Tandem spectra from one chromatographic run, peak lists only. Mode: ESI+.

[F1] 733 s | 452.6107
133.0855 40
140.0420 49
181.1222 45
182.9611 44
214.0842 68
216.9197 44
309.1584 38
317.9596 43
320.1382 47
349.1857 39
385.2372 48
409.3422 52
413.2758 45
414.2617 44
437.4174 59
450.2526 42
450.2948 54
450.4012 100

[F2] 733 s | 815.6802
142.1241 23
148.9310 25
162.8369 26
226.9520 100
235.2077 23
240.0970 23
265.1005 29
385.1982 26
419.3679 25
441.3129 25
444.3359 28
474.9374 25
504.4071 34
682.1398 29
812.6237 23
813.4599 35
813.6262 23
815.6689 37

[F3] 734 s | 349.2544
143.0887 38
218.1793 33
259.0768 24
262.7181 26
282.1742 33
347.1262 33
347.1600 100

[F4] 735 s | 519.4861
177.1117 16
233.1485 30
270.3174 16
271.3177 24
284.2973 34
340.3667 20
401.9298 20
449.7500 18
454.4079 16
476.4490 19
485.3064 18
500.4666 17
503.3036 19
516.5218 24
517.2999 25
517.3663 48
517.4273 100
519.4822 16

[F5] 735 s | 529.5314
226.9518 19
242.2801 7
253.2138 9
254.2768 6
271.3216 10
294.3154 8
312.3258 20
313.3283 10
322.3435 12
340.3552 25
341.3569 17
508.5457 6
526.4839 7
526.5552 92
527.2938 7
527.4042 34
527.4855 10
527.5583 100

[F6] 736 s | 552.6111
158.9725 29
214.1186 25
224.1174 31
243.1181 47
265.9624 27
279.2734 31
297.1884 27
331.1241 30
465.2445 31
467.1864 26
468.7704 27
492.5466 36
507.6535 25
510.5493 29
550.3146 30
550.6281 100
550.9823 31
552.6072 75

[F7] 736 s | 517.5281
141.1198 57
220.1082 55
226.9508 57
232.1291 54
233.1545 58
237.1134 55
243.9472 54
261.1205 51
267.1286 57
270.3098 87
317.9166 60
433.2111 56
478.3264 61
485.2969 63
501.2807 70
514.4037 53
515.3179 63
515.4120 100

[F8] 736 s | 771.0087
130.1065 15
132.1068 12
158.9634 38
159.9675 14
226.9504 100
227.9518 22
283.2410 12
332.2548 12
362.9240 26
363.9880 13
430.9151 36
498.9003 40
566.8879 25
625.4298 13
636.4313 12
699.4922 18
766.9604 12
768.5952 14

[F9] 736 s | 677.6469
158.9704 25
173.0764 100
174.1029 25
195.0972 25
226.9482 31
265.9624 39
430.9249 27
435.2766 51
505.3876 33
590.4653 43
607.5225 25
608.5258 65
613.3297 27
660.4969 39
674.4910 38
675.3895 28
675.4586 32
675.5099 46

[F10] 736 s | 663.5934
205.1623 25
226.2134 26
252.8783 34
257.0977 25
294.9435 49
356.0523 32
362.9347 43
430.9122 26
495.2534 37
525.4068 26
529.4113 100
530.4296 42
570.1885 26
595.4617 27
660.9825 26
661.3736 31
661.4440 34
661.4955 40

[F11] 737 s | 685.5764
123.1149 6
150.0592 7
265.9636 7
289.1716 9
303.1032 6
327.2644 6
331.2032 6
355.0687 7
449.2929 6
470.3649 7
517.3824 8
557.2811 7
616.4033 8
618.4052 9
682.4156 8
683.4319 100
683.5517 6
685.5706 7

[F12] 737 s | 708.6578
226.9573 13
362.9298 11
439.2046 23
440.2052 16
495.2633 100
496.2724 30
497.2778 12
551.3287 55
552.3254 18
607.3901 29
608.3928 11
637.4169 12
663.4554 71
664.4615 22
705.3949 12
705.5016 13
705.8196 16
706.4970 14

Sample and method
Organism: Cyanobacteria
MS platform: maXis
Preparation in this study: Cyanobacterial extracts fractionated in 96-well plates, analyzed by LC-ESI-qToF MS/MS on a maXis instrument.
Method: LC-ESI-qToF MS/MS, maXis
Project: Cyanobacteria
Repository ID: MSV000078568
